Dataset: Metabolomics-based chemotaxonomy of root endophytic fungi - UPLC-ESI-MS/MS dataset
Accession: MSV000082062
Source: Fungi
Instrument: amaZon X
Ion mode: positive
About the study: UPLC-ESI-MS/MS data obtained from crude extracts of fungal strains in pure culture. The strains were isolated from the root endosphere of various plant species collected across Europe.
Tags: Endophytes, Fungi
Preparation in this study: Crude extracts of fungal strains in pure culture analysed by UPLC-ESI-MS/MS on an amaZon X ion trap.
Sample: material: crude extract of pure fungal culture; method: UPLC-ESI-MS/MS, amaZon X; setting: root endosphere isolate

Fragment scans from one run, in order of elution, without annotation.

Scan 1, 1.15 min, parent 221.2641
    m/z (Th)    rel. int.
-------------------------
    109.0485            3
    110.9962          100
    119.9899            7
    121.0844           23
    122.9577            4
    128.9279           18
    135.9593           25
    136.9573           33
    145.0517            4
    147.0534            9
    149.0604           31
    150.1154            6
    150.9584            3
    161.1735           37
    163.1358           22
    165.0740           39
    175.1851           17
    176.9924           66
    179.1602            6
    184.9921           10
    191.0297           27
    192.8845           33
    193.1010           13
    197.0776            4
    200.9173           28
    201.1266           35
    203.0530           17

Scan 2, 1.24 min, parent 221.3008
    m/z (Th)    rel. int.
-------------------------
    111.0473          100
    119.0843            7
    123.0526           12
    128.9899            8
    132.0177            2
    135.1468           18
    137.0925           66
    149.1419            3
    153.0217           10
    160.9774           22
    162.8968           35
    163.1266           17
    165.0610           54
    173.1140            6
    173.9910            7
    175.0336           45
    177.0214           19
    178.0537            7
    178.9929           25
    191.0190           74
    192.9873           76
    193.2096           47
    201.0202           93
    202.8029            9
    203.0272           29
    203.9896           23

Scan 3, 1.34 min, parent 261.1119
    m/z (Th)    rel. int.
-------------------------
    121.0713           35
    128.9889            5
    136.0500          100
    147.0346           19
    148.9596            8
    150.0840           39
    155.0205            6
    157.1424           14
    168.9908           20
    173.1079           58
    174.0524           16
    182.9905           15
    185.0149           94
    187.1373           13
    188.0842           24
    189.2095           46
    197.0200            6
    197.9583            6
    202.9592           26
    214.9913           13
    217.1020           39
    220.7422           29
    226.0845           10
    227.9912           27
    230.0832            8
    230.8644            6
    233.0218           47
    238.9593           39
    239.9892            6
    240.8089           13
    241.0694           66
    241.9767          100
    242.9559           81
    243.1879           19
    247.1158           46
    257.7766           19

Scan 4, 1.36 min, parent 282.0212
    m/z (Th)    rel. int.
-------------------------
    107.1260            4
    109.1259            8
    111.1530            3
    120.0759            4
    123.1410            5
    125.1154            5
    128.1249            5
    133.0438            4
    135.0947            7
    149.0969           12
    152.9849            8
    153.1447            4
    163.0982           12
    165.0568            5
    165.9703            6
    167.9372            4
    174.9547            4
    177.0922            8
    180.0384          100
    181.0195           15
    181.9625            7
    198.1189            7
    235.0638            4
    236.9414            9
    245.1348            9
    246.1566            4
    247.2038           46
    248.1496           10
    252.1236            6
    253.0115            3
    262.0977            5
    263.1380           16
    263.7897           10
    263.9874            4
    264.1872            4
    265.2776           36

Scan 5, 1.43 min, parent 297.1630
    m/z (Th)    rel. int.
-------------------------
    109.0761            6
    124.1156            4
    132.9349           11
    135.0843            5
    149.1258           11
    153.1932           13
    157.0529            5
    172.9904            7
    177.0842            4
    178.0842            7
    179.9431           97
    185.1030            4
    192.9615            7
    208.9904            5
    217.2093            6
    222.1469            4
    223.0843            6
    226.0658            3
    230.0467            9
    231.0676            5
    233.9600            7
    234.9599           20
    236.0533            6
    239.0826           10
    249.0844           19
    253.1181            8
    260.9832            4
    262.0580            8
    269.2100            9
    276.8788           10
    277.1664           45
    278.0883            9
    279.1269           54
    280.0579          100
    281.9260            8
    294.3374           11

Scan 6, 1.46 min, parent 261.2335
    m/z (Th)    rel. int.
-------------------------
    101.0431           49
    118.9273           17
    129.0203           10
    133.1035           25
    135.0842           22
    136.0150           91
    142.0841           20
    144.0837           25
    147.0525           41
    148.0188           21
    152.9590           18
    155.1983           11
    176.0844           24
    177.1780           48
    186.9253           17
    189.1358           44
    189.9575           13
    192.8968           24
    197.1753           66
    199.1468           21
    201.0218           23
    203.1632           24
    210.0843           37
    214.1455           15
    214.9275           13
    215.1732           28
    222.9860           39
    225.1158           21
    241.0830           58
    241.8792          100
    242.1713           36
    242.8964           19
    243.1071           17
    244.9277           20
    246.0221           22
    258.9019           48

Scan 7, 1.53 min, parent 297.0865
    m/z (Th)    rel. int.
-------------------------
    135.0580           13
    163.1469           10
    164.9572            5
    175.0441            6
    175.9905            5
    176.8658            7
    179.9994           56
    196.0220            8
    205.2421            8
    221.0530            5
    223.8914            5
    231.9905            9
    235.0223            6
    239.0660           13
    241.0532            5
    241.2434           11
    241.8968            9
    243.0634           10
    247.0842            5
    249.0655            9
    249.9596            5
    250.8064            7
    252.0754            8
    252.8652            8
    259.0217            5
    267.9000            5
    273.0215            6
    274.2451            5
    276.8599           10
    277.2074           18
    277.9922           15
    279.0176           36
    279.2515           17
    280.0295          100
    281.0220            6
    295.1171            6

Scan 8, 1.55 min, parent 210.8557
    m/z (Th)    rel. int.
-------------------------
    105.1141            2
    108.0212            7
    109.0512            3
    113.0846            5
    117.0221            4
    121.0613            9
    123.0311           14
    129.0531           14
    133.0530           12
    135.0900           12
    149.1713            5
    150.0529            2
    151.0542           29
    159.0229            7
    163.0528           12
    165.1129            3
    167.0074          100
    169.1694           11
    174.9280            6
    177.0528            5
    190.8635           20
    191.0789           13
    193.0504           44

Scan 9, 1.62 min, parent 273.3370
    m/z (Th)    rel. int.
-------------------------
    107.0275            2
    109.0428           40
    111.0636           11
    121.0786           11
    123.0476            9
    125.0212            6
    127.0912            8
    129.0715            3
    135.0657            2
    137.0339            5
    139.0125            4
    144.0620            5
    147.1319            6
    149.0415           12
    151.0322           10
    153.0196           20
    165.0310            5
    166.0740            2
    167.0168           46
    168.0661            4
    185.1161            3
    193.0160            8
    209.0226            5
    211.0825            9
    214.9809            4
    229.0132          100
    229.9816           10
    253.1342            3
    255.0228           25
    256.1152            3
    257.1000            3

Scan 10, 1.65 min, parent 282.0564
    m/z (Th)    rel. int.
-------------------------
    111.1007            7
    114.0768            4
    121.1095           11
    123.0956            6
    137.0974            6
    138.0391            4
    139.1443            4
    143.0844            5
    149.1596           21
    151.1092            9
    153.0547           19
    156.0795            4
    163.0624           18
    165.0959            7
    177.1147           22
    180.0297          100
    181.0718           12
    182.0745           16
    184.0942            8
    191.2251           13
    193.0667            4
    209.0646            5
    221.0499            5
    224.2608            5
    231.0079            8
    232.9801            5
    236.8316            4
    237.0623            6
    245.2044           10
    247.2281           70
    248.0592            7
    251.9893            8
    262.0793            6
    263.1561           23
    263.9578           29
    265.2120           77

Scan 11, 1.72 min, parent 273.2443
    m/z (Th)    rel. int.
-------------------------
    107.0742            3
    109.0467           35
    110.0501            2
    111.0958            9
    119.0850            3
    121.0797           11
    123.0810           11
    125.0499            7
    127.0625            6
    129.0190            3
    137.0757            7
    139.0814            4
    147.0899            6
    149.0240           14
    151.0423           12
    153.0085           17
    165.0548            7
    167.0365           44
    168.0033            3
    169.0437            2
    175.0318            2
    185.0334            3
    193.0147            7
    211.0133           11
    215.0056            2
    229.0222          100
    229.9722            8
    255.0098           16
    256.0036            3

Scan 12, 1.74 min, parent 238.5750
    m/z (Th)    rel. int.
-------------------------
    137.0953           14
    148.1885            2
    149.1004            4
    160.1016            2
    165.0151           43
    177.0938            4
    179.0154           90
    191.0546            3
    193.0399           75
    194.9921           65
    209.1178            2
    217.9777            3
    219.0196            6
    219.9369            2
    221.0285          100
    224.0104            3

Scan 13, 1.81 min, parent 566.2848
    m/z (Th)    rel. int.
-------------------------
    380.9790            5
    408.0203            6
    432.9062            7
    434.1076            5
    442.9907            7
    445.9477           10
    447.0024            6
    449.9811           15
    450.9742           77
    451.9597           21
    461.9465            5
    470.9499            9
    473.8813            5
    474.9819           33
    475.9958           11
    486.0059           48
    486.9785           25
    487.9684            9
    488.9901            5
    490.0041           38
    490.9622          100
    491.9600           41
    493.0392            6
    503.0322           10
    504.9829           90
    505.9931           19
    507.9539           75
    508.9660           17
    514.9707           38
    515.9420            6
    529.9768           32
    530.9688           12
    547.0195           14
    547.9834           80
    548.9839           33
    549.9576           13

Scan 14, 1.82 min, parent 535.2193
    m/z (Th)    rel. int.
-------------------------
    277.0097            2
    279.0293          100
    280.0373           13
    479.0604           12

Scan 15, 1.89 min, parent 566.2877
    m/z (Th)    rel. int.
-------------------------
    329.9469            7
    380.9905           10
    441.9707            5
    446.0238            7
    446.9315            8
    447.9443            7
    449.9680            7
    450.9567           93
    451.9442           22
    452.9998            8
    457.9215            6
    461.1295            6
    474.9568           43
    476.0674            8
    485.9867           50
    487.0069           25
    487.9609            7
    489.9904           32
    490.9952          100
    491.9693           16
    502.2216            5
    503.0087           20
    503.9561           12
    504.9689           77
    505.9601           19
    507.9897           43
    508.9655           27
    510.0103            7
    514.9890           35
    516.0145           15
    529.9647           36
    532.9525            5
    546.9540            6
    547.9919           62
    548.9975           42
    549.9974           10

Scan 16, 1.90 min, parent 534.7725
    m/z (Th)    rel. int.
-------------------------
    277.0372          100
    278.0161           13
    279.0126           93
    280.0489            9
    479.0174            8

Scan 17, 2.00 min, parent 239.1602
    m/z (Th)    rel. int.
-------------------------
    137.0514            4
    165.0300           51
    179.0451           72
    193.0459           64
    194.9951           51
    221.0288          100

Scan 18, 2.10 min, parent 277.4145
    m/z (Th)    rel. int.
-------------------------
    218.9910            6
    232.9805          100
    241.0842            8
    245.0530            9
    259.8348            8
    260.2432            2
    261.0214            8
    273.0532            6

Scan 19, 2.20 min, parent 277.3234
    m/z (Th)    rel. int.
-------------------------
    114.0838            3
    119.8965            5
    167.2095            6
    215.1145            3
    218.9278            3
    227.1736           12
    232.9587          100
    233.9754            8
    237.9907            8
    259.2092            4
    261.0303           14
    262.9279            3
    268.8344            3

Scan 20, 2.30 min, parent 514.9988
    m/z (Th)    rel. int.
-------------------------
    216.9699            5
    258.9670            6
    259.9999            4
    261.0566           47
    262.0471            6
    277.0092          100
    278.0197           10
    278.9753            4
    281.0255            5
    281.7074            6
    282.7161            2
    299.9281            3
    300.2560            2
    301.1127           16
    301.9411            3
    426.9658            5
    427.9561            3
    429.0571            3

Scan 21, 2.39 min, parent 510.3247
    m/z (Th)    rel. int.
-------------------------
    264.0470           23
    265.9556           12
    281.9050           30
    282.9748           17
    297.9474           10
    321.0139           20
    323.0588           19
    335.9727           13
    337.9372           21
    338.9824           57
    341.0548           13
    342.0024           46
    362.9588           20
    364.0433           13
    364.9712           19
    366.0466           23
    369.9930           11
    379.9801          100
    380.9900           65
    382.0314           22
    388.0406           17
    388.9943           11
    390.9842           21
    392.0277           12
    405.9856           57
    406.9936           32
    408.0103           15
    409.0089           62
    423.0731           18
    424.0130           86
    424.9980           97
    447.9379           16
    464.0556           23
    465.7522           11
    466.0071           14
    491.9725           56

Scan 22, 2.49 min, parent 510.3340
    m/z (Th)    rel. int.
-------------------------
    263.9363           20
    264.8975           12
    265.9651            8
    281.9368           13
    282.9834           19
    319.9213            9
    321.0706           11
    323.0097            9
    323.9301           11
    336.0090           11
    337.9421           12
    339.0059           36
    341.9856           23
    347.9902           15
    362.9328            8
    365.0099           27
    365.9811           17
    379.9609          100
    380.9995           53
    381.8412            8
    390.0226            9
    391.0249           17
    391.1917           10
    391.9605           12
    400.6931           10
    405.9726           42
    407.0453           18
    408.9902           65
    410.0143           14
    423.9892           56
    424.9909           68
    447.9995           12
    464.0185           21
    465.2758            9
    465.9600           12
    492.0278           69

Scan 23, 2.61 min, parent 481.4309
    m/z (Th)    rel. int.
-------------------------
    185.0256           15
    196.9553            6
    213.0793            6
    227.0215            9
    251.0459           14
    252.0638            9
    253.0595           25
    267.0492            7
    271.0656            8
    282.9867            8
    291.0804            7
    295.0042            7
    307.0352            7
    309.0497            9
    312.9965           14
    323.0527            6
    327.0764           74
    328.0244            6
    333.0342           14
    335.0941            8
    337.0490            7
    339.0443           21
    349.0668            6
    351.0386           16
    367.0868           28
    377.0793           15
    379.1154            9
    393.0731            8
    395.0485          100
    396.0571           15
    397.0619            6
    412.9364            9
    419.0511           10
    423.0552            6
    437.0493           33
    463.1050           10

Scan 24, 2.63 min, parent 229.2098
    m/z (Th)    rel. int.
-------------------------
    107.0703            4
    109.1061           21
    111.0656           13
    121.0844            7
    123.0857            5
    125.0750           44
    127.0804           11
    129.0478           39
    131.1152            3
    135.0477            6
    137.0878           13
    139.0436           12
    141.0306            4
    143.0480            5
    147.0518           26
    149.0282           30
    151.0820           11
    153.0449           23
    165.0485           19
    167.0370           90
    168.0786            3
    169.0771            4
    171.0237           26
    175.0244           14
    183.0407           11
    185.0229           25
    193.0282           20
    211.0424          100

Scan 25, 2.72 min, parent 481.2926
    m/z (Th)    rel. int.
-------------------------
    172.9955            5
    185.0050           11
    225.0323            7
    251.0247           13
    251.9529           13
    253.0249            8
    267.0322            6
    269.0396            5
    282.9981            5
    290.9725            7
    307.0558            7
    309.0292            9
    321.1124            8
    327.0645           57
    328.0479            8
    333.0651           15
    335.0122           10
    339.0255           10
    348.9952            9
    350.9979           12
    367.0092           19
    377.0812           11
    378.1354            7
    379.0447            6
    392.9626            6
    394.6997            6
    395.0758          100
    396.0569           10
    410.9962            5
    413.0210            9
    419.0881           15
    421.1053            6
    423.0699            5
    437.0421           15
    438.1000            5
    463.1283           16

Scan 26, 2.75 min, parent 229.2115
    m/z (Th)    rel. int.
-------------------------
    107.1022            4
    109.0959           20
    111.0847           16
    119.1325            2
    121.0288            7
    123.0064            4
    125.0810           57
    127.0431           11
    129.0388           43
    135.0439            6
    137.0926           16
    139.0365            8
    141.0450            5
    143.0566            3
    147.0497           27
    149.0538           31
    151.0606           12
    153.0431           16
    165.0260           18
    167.0496          100
    168.9526            4
    169.1423            2
    171.0170           31
    175.0420            7
    180.9906            2
    183.0749           14
    185.0069           27
    193.0605           20
    209.0376            5
    211.0195           97

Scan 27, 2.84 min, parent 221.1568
    m/z (Th)    rel. int.
-------------------------
    111.0651           84
    120.1090            9
    131.1106           34
    134.9864           29
    137.0533           16
    146.9576            7
    149.0247           41
    151.0887           42
    156.9417            4
    158.8955           30
    161.0701          100
    162.8919            4
    163.1521           50
    173.1158           13
    174.8933            2
    175.1176           12
    177.0536            9
    178.9791           22
    180.0203            9
    191.2092            9
    191.9229            3
    192.9760           70
    201.1168           54
    202.2239           39
    203.0164           37
    209.2401           17

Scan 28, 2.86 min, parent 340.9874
    m/z (Th)    rel. int.
-------------------------
    166.1324            3
    175.0441            4
    221.1048            4
    222.9891            6
    227.8542            3
    238.0148            4
    241.0452            3
    257.0843            2
    259.0836            3
    260.9796           35
    267.8391            3
    269.2093            4
    273.1397            4
    281.8832            3
    282.9711          100
    283.8880            6
    285.2215            3
    286.2755            2
    295.0191            3
    295.3289            2
    298.1483            4
    298.7402            2
    299.0732            2
    308.2408            2
    312.0814            5
    316.7860            2
    317.2736            3
    319.1522            3
    320.3351            4
    320.9293            5
    322.0889           11
    322.3209            4
    322.8060            3
    323.1438           10
    324.1384            3
    326.2425            3

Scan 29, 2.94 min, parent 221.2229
    m/z (Th)    rel. int.
-------------------------
    107.1326            7
    111.0532           91
    119.1156           16
    135.0491            3
    136.9946           14
    137.1468            4
    149.1468            9
    151.0491            3
    159.1037           34
    159.8352            8
    160.0858           34
    161.1465           10
    164.0797            2
    164.8961           14
    173.1330           24
    175.0022           23
    176.9567           36
    191.0579          100
    193.0685           29
    201.0484            3
    201.8033           14
    201.9968           12
    202.9277           11
    203.1241            7
    204.1153            9

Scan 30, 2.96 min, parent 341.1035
    m/z (Th)    rel. int.
-------------------------
    121.0970           21
    149.1116           10
    161.1159           10
    202.9645           10
    204.1468           13
    216.1469           16
    221.0219           11
    221.8715           12
    227.1318           15
    238.8087           11
    249.1079           11
    261.0416           37
    263.9786           14
    265.1454           10
    265.3044           12
    277.0491            9
    278.9639           12
    280.0081           17
    280.9775           10
    282.0531           11
    282.9628           96
    284.2017           14
    295.0903           16
    296.9698           19
    299.9254           20
    303.2829           11
    304.1166           18
    305.1781           14
    307.0857           27
    308.0844           14
    311.0895           15
    320.6801           10
    321.0402           25
    322.0690          100
    323.1494           62
    323.9482           10

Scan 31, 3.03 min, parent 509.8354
    m/z (Th)    rel. int.
-------------------------
    248.9955           40
    259.1086           31
    260.9509           27
    267.0128           26
    336.9824           33
    359.0553           37
    377.9901           40
    379.0359           29
    379.9650           64
    381.0820           34
    389.0150           26
    390.0235           31
    391.0239           65
    403.9659           62
    406.0096           35
    407.0412          100
    419.9813           29
    421.9215           58
    423.0985           59
    424.0260           64
    425.0619           25
    437.9857           45
    445.9987           80
    446.9914           54
    448.0638           73
    462.0184           48
    464.0136           98
    465.0536           86
    466.0457           53
    471.9919           32
    473.0198           33
    477.1820           26
    489.9500           58
    491.0296           62
    491.9867           63
    492.9534           27

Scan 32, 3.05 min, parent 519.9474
    m/z (Th)    rel. int.
-------------------------
    204.0132            8
    267.1160            9
    276.9973           18
    291.0439            9
    293.1086           19
    295.0435           16
    336.0823           19
    350.0346            7
    365.9502            8
    373.9810            8
    374.9901            8
    389.9625           32
    390.9542            8
    401.0338           23
    415.9209            8
    416.8968           10
    419.0351           19
    419.9611           20
    421.9781            7
    431.9668            7
    434.0335           10
    434.4333            9
    456.9268           16
    457.9969           30
    460.0134           25
    461.0154           37
    462.0127           20
    463.0549           18
    474.9622            9
    481.8492            8
    482.9673           10
    484.9184            9
    500.0252           27
    501.0482          100
    502.0060           55
    503.0684           23

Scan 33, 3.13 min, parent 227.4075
    m/z (Th)    rel. int.
-------------------------
    111.1156            3
    114.0970            6
    131.1420            9
    134.9290            5
    149.0530            7
    150.9906            3
    164.9573            5
    167.0907           27
    169.0806            5
    175.0843            7
    180.1462            4
    181.0843            5
    182.0213            4
    182.9828            3
    189.1141            9
    191.0213           19
    207.0569           19
    207.8928            6
    208.1496            4
    209.0329          100
    210.0683            8
    210.9280            8
    217.0528            2

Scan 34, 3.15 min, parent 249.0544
    m/z (Th)    rel. int.
-------------------------
    121.0557           16
    121.9599           13
    123.1238           13
    143.1155            6
    149.0903           18
    159.0217           12
    165.0531            9
    169.0533           15
    177.0247            7
    179.9715          100
    181.0464           14
    183.0527           11
    184.1153           10
    184.9997           31
    187.0848            6
    188.9593           14
    194.9649            8
    201.1781           10
    201.9593           18
    205.0610           13
    206.9330           10
    213.1595           16
    216.9836            7
    219.0533            9
    230.9530           22
    231.1597            7
    233.0221            9
    240.8974           12

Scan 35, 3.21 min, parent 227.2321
    m/z (Th)    rel. int.
-------------------------
    101.0249            4
    107.0489            5
    109.0547           17
    114.1157            5
    120.9508            6
    133.0530            3
    135.1573           13
    139.0680            9
    148.1415            7
    149.1467            2
    153.0627            6
    155.9897            2
    163.0706           18
    166.0393           11
    167.0758           24
    168.8723           13
    169.0336           12
    173.0844            6
    179.0268           14
    180.9343            5
    182.9688           25
    191.0259           69
    191.9591            4
    206.9480           11
    209.0351          100

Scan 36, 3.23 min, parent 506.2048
    m/z (Th)    rel. int.
-------------------------
    212.9013            6
    279.0384           17
    280.9080            6
    304.9775            5
    315.9020            7
    332.9874           12
    335.0453            5
    350.9038            6
    360.9043            5
    361.9289            6
    364.9879            8
    374.9966           12
    375.9477            7
    378.0475            5
    389.0119            5
    389.8914           10
    403.0345            5
    403.8990            6
    417.9602            5
    418.9828           61
    420.0122           56
    420.9385            8
    432.1088            5
    445.1172            5
    445.9429            5
    447.0394           23
    447.9861          100
    448.9672           21
    460.0802            5
    461.9973           36
    462.8897            5
    484.9883            6
    486.9668            5
    487.9810           49
    489.0148           21
    490.0174           14

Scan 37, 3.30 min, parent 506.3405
    m/z (Th)    rel. int.
-------------------------
    249.0411           27
    251.0247           13
    253.0426           27
    269.0445           19
    275.0190           16
    276.9346           16
    279.0566           24
    360.9073           15
    365.0771           14
    377.9775           35
    388.9830           19
    404.1831           19
    417.9807           13
    418.9940           78
    419.9797           53
    422.0073           13
    432.9545           12
    443.0674           32
    443.9886           18
    445.0562           22
    446.0038           16
    447.0210           67
    447.9373           96
    449.0651           54
    450.0889           16
    461.1668           14
    462.0079           39
    462.7690           13
    462.9962           19
    477.9057           12
    480.1197           27
    482.8392           12
    487.0499           32
    488.0131          100
    488.9661           44
    489.9726           18

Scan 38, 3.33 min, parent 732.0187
    m/z (Th)    rel. int.
-------------------------
    457.8357            5
    487.9290            5
    492.9297            5
    502.9715            6
    503.9574            9
    506.0129          100
    507.0213           14
    510.1203            5
    517.9759            7
    520.9104            5
    568.9254            6
    617.0569            7
    630.6474            6
    636.4285            8
    650.8032            5
    659.0176            9
    666.8592            9
    667.2580            6
    667.9548            5
    668.9873            5
    670.0130            5
    671.9596            7
    684.9207           10
    685.6632           11
    687.0462            7
    690.9598            5
    691.5555            7
    693.9046            5
    695.1044            7
    699.2719            5
    710.9597            7
    712.0371            8
    713.6250           10
    713.8575            5
    714.4604            6
    717.5228            5

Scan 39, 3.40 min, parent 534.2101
    m/z (Th)    rel. int.
-------------------------
    261.1781            8
    274.9917           24
    276.9994          100
    277.9950           34
    279.0236           49
    282.9659           11
    291.0032           11
    295.0510           24
    297.1504           14
    306.1344            9
    307.0266           20
    308.9247            8
    403.0159           10
    403.9799           10
    404.9546           11
    405.9256            8
    437.0563            8
    446.9510           11
    448.0132           14
    448.9973           18
    470.8426            8
    471.9770           20
    472.9768           22
    481.9280           11
    488.9460           22
    489.5913           12
    489.9344           18
    490.9852           11
    498.0267           31
    498.9869           12
    512.8990            8
    514.9993           14
    515.8860           23
    516.9568           12
    518.0488            9
    522.7097            8

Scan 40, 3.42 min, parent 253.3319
    m/z (Th)    rel. int.
-------------------------
    162.9958            3
    190.9566           37
    196.9800            3
    205.0183            4
    207.0288            3
    208.9754          100
    209.9947            3
    210.9789           19
    215.1152            3
    217.0716            5
    223.0378            3
    229.9099            2
    233.0895           11
    234.0336            6
    235.0179           18
